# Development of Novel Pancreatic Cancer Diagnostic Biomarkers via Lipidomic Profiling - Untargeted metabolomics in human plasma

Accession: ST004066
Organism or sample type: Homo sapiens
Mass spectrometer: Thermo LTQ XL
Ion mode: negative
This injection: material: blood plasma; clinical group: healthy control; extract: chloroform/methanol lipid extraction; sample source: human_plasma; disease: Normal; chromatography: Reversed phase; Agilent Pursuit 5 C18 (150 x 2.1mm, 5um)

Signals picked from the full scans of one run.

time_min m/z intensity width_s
5.62 115.2 2.7e4 8
5.66 405.3 3.8e4 5
5.66 165.0 3.6e4 11
5.66 433.3 2.7e4 3
5.66 447.4 2.2e4 3
5.67 885.5 1.7e5 9
5.67 115.2 2.8e4 15
5.67 615.5 2.5e4 3
5.71 169.0 4.4e4 741
5.71 861.5 3.9e4 9
5.81 105.0 1.8e4 4
5.84 369.3 1.7e4 5
5.89 383.4 2.0e4 13
5.90 187.1 3.2e4 16
5.90 686.5 2.5e4 3
5.93 243.2 2.2e4 25
5.94 229.2 2.8e4 30
5.94 159.1 2.6e4 59
5.95 187.1 4.0e4 30
5.99 271.2 1.7e4 12
6.00 257.2 2.1e4 15
6.02 215.2 2.2e4 18
6.05 201.1 2.9e4 34
6.06 238.9 3.3e4 31
6.06 130.0 3.2e4 20
6.06 446.4 2.6e4 8
6.06 157.0 2.5e4 20
6.06 105.0 2.0e4 8
6.13 170.9 1.9e4 27
6.14 729.6 3.5e4 7
6.16 699.6 2.3e4 3
6.17 145.1 2.6e4 68
6.18 709.6 2.1e4 4
6.23 719.5 2.1e5 7
6.24 787.5 2.2e4 4
6.26 653.6 7.1e4 6
6.26 643.6 2.6e4 4
6.36 745.5 1.9e5 7
6.39 813.5 2.1e4 5
6.41 554.5 3.3e4 5
